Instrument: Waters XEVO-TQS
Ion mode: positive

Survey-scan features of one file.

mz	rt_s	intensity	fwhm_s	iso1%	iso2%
362.420	208	1.3e8	158	-	-
361.916	208	1.3e8	178	-	-
485.732	208	1.3e8	156	-	-
304.824	210	1.3e8	239	-	-
305.076	210	1.3e8	241	-	-
362.231	210	1.3e8	160	-	-
334.063	210	1.3e8	447	-	-
305.265	210	1.3e8	395	-	-
305.139	210	1.3e8	241	-	-
305.202	210	1.3e8	397	-	-
305.328	210	1.3e8	445	-	-
362.483	212	1.3e8	158	-	-
362.357	212	1.3e8	160	-	-
362.294	212	1.3e8	162	-	-
305.391	212	1.3e8	403	-	-
305.454	212	1.3e8	243	-	-
487.811	212	1.2e8	62	19	-
487.874	212	8.2e7	62	19	-
487.937	212	7.2e7	60	-	-
488.063	212	6.2e7	60	98	-
488.504	212	6.1e7	60	-	-
488.630	212	5.1e7	60	-	-
488.693	212	4.4e7	60	-	-
304.887	214	1.3e8	237	-	-
304.950	214	1.3e8	239	-	-
305.013	214	1.3e8	239	-	-
362.168	214	1.3e8	160	-	-
362.042	214	1.3e8	156	-	-
361.979	214	1.3e8	158	-	-
334.567	214	1.3e8	191	-	-
459.835	214	1.2e8	58	66	-
485.669	214	1.0e8	58	-	-
460.465	214	9.2e7	66	-	-
460.529	214	9.1e7	66	-	-
459.961	214	9.1e7	58	-	-
460.402	214	8.6e7	66	-	-
460.087	214	8.3e7	60	-	-
460.024	214	8.3e7	58	-	-
460.276	214	8.2e7	58	-	-
460.591	214	8.2e7	68	-	-
460.654	214	7.5e7	82	-	-
362.105	216	1.3e8	158	-	-
362.546	218	1.3e8	148	-	-
305.517	218	1.3e8	187	-	-
326.438	218	6.2e7	140	-	-
402.370	218	5.7e7	56	-	-
402.307	218	5.5e7	58	39	-
402.244	218	5.4e7	58	-	-
402.559	218	4.8e7	54	-	-
401.992	218	4.7e7	98	-	-
401.929	218	4.6e7	58	-	-
401.803	218	4.0e7	56	-	-
402.622	218	3.8e7	58	-	-
487.685	220	1.3e8	120	44	-
487.748	220	1.3e8	66	46	-
359.584	220	1.2e8	150	-	-
326.375	220	6.0e7	116	-	-
326.249	220	5.9e7	114	-	-
326.123	220	5.8e7	112	-	-
325.934	220	5.4e7	114	-	-
325.745	220	3.9e7	110	-	-
457.693	222	1.3e8	184	-	-
460.150	222	7.8e7	58	-	-
460.213	222	7.5e7	58	-	-
488.000	222	6.3e7	60	-	-
488.126	222	6.3e7	60	-	-
488.378	222	6.2e7	58	-	-
488.441	222	6.1e7	58	-	-
488.315	222	6.0e7	62	-	-
326.060	222	6.0e7	108	-	-
326.186	222	5.8e7	118	-	-
325.808	222	4.8e7	110	-	-
240.356	224	1.3e8	108	-	-
240.293	224	1.3e8	112	-	-
240.230	224	1.3e8	108	-	-
240.167	224	1.3e8	108	-	-
240.104	224	1.3e8	104	-	-
459.772	224	1.3e8	74	-	-
459.898	224	9.9e7	60	-	-
240.041	226	1.3e8	104	-	-
240.419	226	1.3e8	104	-	-
326.312	226	6.0e7	114	-	-
325.997	226	5.7e7	108	-	-
402.433	226	5.6e7	54	30	-
402.055	226	5.2e7	98	-	-
325.871	226	5.0e7	108	-	-
401.740	226	3.2e7	58	-	-
239.978	228	1.3e8	104	-	-
388.570	228	8.0e7	86	-	-
402.496	228	5.5e7	56	-	-
402.181	228	5.5e7	56	65	-
402.118	228	5.2e7	96	-	-
401.866	228	4.3e7	56	-	-
239.915	230	1.3e8	102	-	-
240.482	230	1.3e8	94	-	-
334.630	230	1.3e8	136	-	-
305.580	230	1.3e8	144	-	-
239.852	232	1.3e8	98	-	-
239.789	232	1.3e8	86	-	-
245.461	232	1.3e8	8	-	-
245.398	232	1.3e8	12	-	-
245.272	232	1.3e8	12	-	-
245.209	232	1.3e8	14	-	-
245.146	232	1.3e8	14	-	-
245.082	232	1.3e8	14	-	-
245.019	232	1.3e8	14	-	-
244.956	232	1.3e8	14	-	-
244.893	232	1.3e8	14	-	-
244.830	232	1.3e8	14	-	-
244.767	232	1.3e8	12	-	-
244.704	232	1.3e8	12	-	-
244.641	232	1.3e8	12	-	-
244.578	232	1.3e8	12	-	-
245.335	232	1.3e8	12	-	-
244.515	232	1.3e8	8	-	-
245.524	232	1.3e8	8	-	-
245.587	232	1.1e8	6	-	-
246.217	232	9.6e7	6	-	-
246.091	232	9.3e7	6	-	-
246.280	232	9.2e7	6	-	-
245.965	232	9.0e7	8	-	-
245.650	232	8.9e7	6	-	-
246.154	232	8.8e7	6	-	-
245.902	232	8.5e7	8	-	-
246.028	232	7.9e7	8	-	-
245.776	232	7.8e7	8	-	-
245.713	232	7.6e7	8	-	-
246.343	232	7.5e7	6	-	-
241.301	232	4.6e7	58	-	-
241.112	232	4.5e7	60	-	-
303.627	234	1.3e8	495	-	-
244.452	234	4.8e7	8	-	-
335.324	234	4.0e7	86	-	-
331.606	236	1.3e8	608	-	-
388.381	236	1.0e8	78	29	-
388.255	236	9.7e7	80	40	-
388.192	236	9.5e7	76	56	-
388.318	236	9.5e7	86	35	-
388.066	236	9.2e7	82	-	-
388.507	236	9.2e7	78	30	-
388.129	236	9.2e7	86	71	-
388.444	236	9.1e7	102	34	-
388.003	236	8.9e7	92	-	-
387.877	236	8.3e7	74	-	-
387.940	236	8.2e7	88	-	-
387.814	236	7.2e7	84	-	-
387.751	236	6.0e7	88	-	-
387.688	236	4.3e7	84	-	-
389.326	236	3.2e7	82	-	-
389.389	236	3.1e7	84	-	-
389.452	236	3.0e7	82	-	-
389.515	236	2.9e7	98	-	-
362.609	238	1.3e8	118	-	-
362.672	238	1.2e8	90	-	-
268.337	238	1.1e8	54	19	-
268.211	238	1.1e8	54	27	-
268.148	238	1.1e8	50	33	-
268.400	238	1.1e8	54	18	-
268.274	238	1.1e8	56	22	-
268.085	238	1.1e8	54	-	-
268.463	238	1.0e8	50	19	-
268.022	238	1.0e8	52	-	-
267.959	238	9.8e7	52	-	-
267.896	238	9.3e7	54	-	-
268.526	238	8.7e7	56	23	-
267.833	238	8.6e7	60	-	-
267.769	238	7.4e7	58	-	-
362.735	238	7.0e7	92	37	-
268.589	238	6.4e7	56	33	-
267.706	238	6.2e7	52	-	-
362.798	238	4.8e7	80	55	-
362.861	238	3.4e7	98	-	-
362.924	238	3.1e7	94	-	-
239.726	240	1.3e8	64	-	-
240.545	240	1.3e8	66	34	-
334.693	240	1.3e8	86	31	-
239.663	240	1.1e8	52	-	-
91.112	240	1.0e8	42	-	-
240.608	240	1.0e8	56	-	-
90.986	240	1.0e8	46	-	-
91.049	240	9.8e7	48	-	-
91.175	240	9.7e7	42	-	-
90.923	240	9.6e7	42	-	-
334.756	240	8.9e7	66	45	-
90.797	240	8.8e7	50	-	-
90.860	240	8.7e7	52	-	-
90.734	240	8.0e7	50	-	-
90.671	240	7.3e7	48	-	-
90.608	240	6.4e7	46	-	-
334.819	240	6.2e7	82	-	-
334.882	240	4.8e7	84	-	-
241.175	240	4.7e7	60	-	-
241.427	240	4.6e7	56	-	-
240.797	240	4.4e7	56	-	-
240.986	240	4.4e7	60	-	-
240.923	240	4.3e7	60	-	-
90.545	240	4.1e7	38	-	-
335.450	240	4.0e7	68	-	-
335.072	240	3.9e7	82	-	-
335.387	240	3.9e7	80	-	-
